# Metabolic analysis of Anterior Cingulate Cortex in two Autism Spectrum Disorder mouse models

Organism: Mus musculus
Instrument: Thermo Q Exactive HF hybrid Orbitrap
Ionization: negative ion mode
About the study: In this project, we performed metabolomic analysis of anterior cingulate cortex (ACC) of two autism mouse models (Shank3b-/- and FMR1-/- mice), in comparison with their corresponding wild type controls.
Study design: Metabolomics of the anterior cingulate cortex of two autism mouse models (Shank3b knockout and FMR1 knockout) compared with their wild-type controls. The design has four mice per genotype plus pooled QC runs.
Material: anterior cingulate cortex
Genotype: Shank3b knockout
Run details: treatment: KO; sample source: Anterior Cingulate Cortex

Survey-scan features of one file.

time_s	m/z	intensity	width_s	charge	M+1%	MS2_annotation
219	117.9291	1.5e6	3	-	-
230	117.9291	1.5e6	6	-	-
233	117.9292	1.5e6	2	-	-
241	160.9361	4.1e6	93	-	-
241	158.9397	3.4e6	16	-	-
243	160.9361	4.1e6	23	-	-
246	158.9396	3.0e6	10	-	-
248	117.9291	1.7e6	22	-	-
256	158.9396	2.8e6	8	-	-
263	117.9291	1.6e6	5	-	-
263	158.9396	2.5e6	2	-	-
265	158.9396	2.4e6	2	-	-
269	158.9396	2.4e6	5	-	-
269	117.9292	1.6e6	4	-	-
279	117.9291	1.7e6	9	-	-
281	158.9396	3.5e6	9	-	-
281	117.9291	2.1e6	2	-	-
281	216.8544	2.4e6	54	-	-
282	160.9361	5.3e6	19	-	-
283	117.9291	2.1e6	3	1	8
284	341.0322	1.6e6	12	1	9
285	116.9289	1.9e7	98	-	-
285	164.0722	1.7e7	12	1	9	C9H10NO2-
285	238.9133	1.5e6	21	-	-
302	117.9291	1.6e6	31	-	-
368	116.0510	1.4e6	2	-	-
369	203.0833	1.3e7	6	1	10	Tryptophan, C11H12N2O2 [M-H]-
426	784.1526	1.2e6	4	1	34
459	116.9219	1.3e6	1	-	-
470	121.0300	1.2e6	2	1	8
482	116.9219	1.3e6	1	-	-
491	116.9219	1.3e6	1	-	-
498	116.9290	1.1e7	1	-	-
498	116.9218	1.5e6	1	-	-
511	130.9447	1.8e6	132	-	-
525	115.9211	1.6e7	139	-	-
534	160.9361	8.3e6	252	-	-
535	1240.6218	1.3e6	5	-	-
535	1240.1207	3.9e6	4	-	-
535	1239.3690	3.8e6	5	2	130
